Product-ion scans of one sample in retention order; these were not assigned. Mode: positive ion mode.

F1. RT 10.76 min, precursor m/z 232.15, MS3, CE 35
x=160.01 y=999

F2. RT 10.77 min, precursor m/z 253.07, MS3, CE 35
x=145.13 y=252
x=146.01 y=999
x=151.97 y=532
x=171.12 y=186
x=171.93 y=420
x=180.07 y=329
x=196.12 y=255
x=207.12 y=489
x=208.04 y=440
x=209.07 y=589
x=209.99 y=288
x=225.13 y=567
x=235.06 y=246
x=236.16 y=930

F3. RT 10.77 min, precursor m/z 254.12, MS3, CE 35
x=129.98 y=23
x=151.92 y=41
x=154.91 y=41
x=192.11 y=30
x=210.14 y=836
x=231.95 y=24
x=236.00 y=999

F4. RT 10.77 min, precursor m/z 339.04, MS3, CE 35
x=271.09 y=999

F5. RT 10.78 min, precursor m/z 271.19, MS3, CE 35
x=198.11 y=172
x=199.96 y=89
x=227.18 y=293
x=236.03 y=22
x=253.07 y=999
x=254.14 y=462

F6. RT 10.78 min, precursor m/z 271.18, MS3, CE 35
x=198.01 y=139
x=200.06 y=72
x=210.05 y=25
x=227.06 y=103
x=253.07 y=999
x=254.09 y=287

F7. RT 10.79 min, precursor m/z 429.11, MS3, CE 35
x=180.87 y=999
x=271.10 y=254
x=287.12 y=410
x=300.81 y=91
x=355.71 y=61
x=358.10 y=204
x=361.04 y=431
x=381.95 y=59
x=386.08 y=180
x=399.27 y=74
x=411.16 y=292
x=412.05 y=99

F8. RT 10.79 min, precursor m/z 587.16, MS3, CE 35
x=519.24 y=999
x=541.35 y=20

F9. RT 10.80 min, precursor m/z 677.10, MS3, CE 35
x=541.30 y=341
x=563.20 y=66
x=609.20 y=999
x=631.12 y=770

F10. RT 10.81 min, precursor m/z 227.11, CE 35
x=110.00 y=56
x=137.86 y=69
x=156.05 y=52
x=158.85 y=214
x=180.00 y=82
x=209.02 y=255
x=210.01 y=999

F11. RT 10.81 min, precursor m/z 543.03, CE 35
x=339.15 y=107
x=406.99 y=999
x=474.95 y=221
x=497.00 y=125

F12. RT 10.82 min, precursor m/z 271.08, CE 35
x=145.04 y=24
x=198.09 y=157
x=200.13 y=49
x=209.23 y=23
x=227.12 y=130
x=253.05 y=999
x=254.17 y=302

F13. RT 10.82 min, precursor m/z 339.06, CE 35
x=271.15 y=999

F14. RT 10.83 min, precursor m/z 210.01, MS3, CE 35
x=109.98 y=253
x=137.83 y=63
x=164.00 y=639
x=191.99 y=999

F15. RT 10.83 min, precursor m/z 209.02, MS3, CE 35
x=109.94 y=74
x=152.01 y=53
x=153.88 y=46
x=179.98 y=999
x=181.13 y=383
x=191.94 y=208

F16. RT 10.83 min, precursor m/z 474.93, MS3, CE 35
x=271.11 y=35
x=339.02 y=999
x=406.95 y=670

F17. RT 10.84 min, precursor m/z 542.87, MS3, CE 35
x=339.11 y=94
x=406.97 y=999
x=474.99 y=216
x=497.08 y=97

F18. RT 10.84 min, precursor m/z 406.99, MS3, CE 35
x=271.13 y=54
x=339.06 y=999

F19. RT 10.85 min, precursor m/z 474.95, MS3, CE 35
x=271.23 y=30
x=339.04 y=999
x=407.02 y=598
x=428.86 y=23

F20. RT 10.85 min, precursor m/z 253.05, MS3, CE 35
x=146.00 y=999
x=151.91 y=294
x=171.04 y=143
x=172.04 y=542
x=180.09 y=349
x=192.16 y=173
x=196.12 y=203
x=207.10 y=521
x=208.11 y=309
x=208.99 y=476
x=224.02 y=184
x=225.17 y=578
x=235.02 y=165
x=236.12 y=594

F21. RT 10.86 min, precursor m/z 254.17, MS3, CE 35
x=154.94 y=23
x=192.07 y=42
x=210.11 y=667
x=236.07 y=999

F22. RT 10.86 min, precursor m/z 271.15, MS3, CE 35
x=198.06 y=132
x=199.99 y=62
x=227.11 y=109
x=253.05 y=999
x=254.06 y=265

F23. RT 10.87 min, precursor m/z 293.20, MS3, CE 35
x=221.99 y=69
x=264.04 y=999
x=275.07 y=66
x=276.02 y=236

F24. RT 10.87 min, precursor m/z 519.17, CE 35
x=253.15 y=70
x=271.15 y=999
x=293.07 y=20
x=501.20 y=33
x=502.22 y=24

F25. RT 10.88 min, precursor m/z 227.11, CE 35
x=109.92 y=47
x=137.96 y=79
x=156.07 y=56
x=158.90 y=215
x=180.07 y=97
x=192.04 y=24
x=209.01 y=281
x=210.02 y=999

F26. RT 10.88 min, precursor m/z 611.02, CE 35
x=339.13 y=178
x=407.05 y=197
x=474.94 y=999
x=542.96 y=718
x=565.02 y=292

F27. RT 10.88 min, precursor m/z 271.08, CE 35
x=198.07 y=170
x=200.07 y=66
x=207.08 y=23
x=209.06 y=21
x=210.12 y=22
x=227.05 y=121
x=253.07 y=999
x=254.05 y=330

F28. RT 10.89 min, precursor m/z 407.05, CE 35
x=271.17 y=61
x=339.05 y=999

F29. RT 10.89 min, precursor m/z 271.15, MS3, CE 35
x=145.07 y=25
x=198.06 y=110
x=200.07 y=60
x=227.13 y=93
x=253.07 y=999
x=254.11 y=278

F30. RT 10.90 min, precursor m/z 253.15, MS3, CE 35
x=145.11 y=167
x=146.10 y=739
x=152.07 y=192
x=155.39 y=261
x=166.02 y=119
x=172.00 y=248
x=180.04 y=201
x=207.49 y=153
x=208.16 y=117
x=208.82 y=201
x=210.09 y=176
x=224.62 y=290
x=225.25 y=693
x=236.06 y=999

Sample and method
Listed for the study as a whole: food metagenome, blank sample
MS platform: LTQ-FT (Thermo Fisher Scientific)
Sample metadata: food: Pork hum; organism: food metagenome
Project: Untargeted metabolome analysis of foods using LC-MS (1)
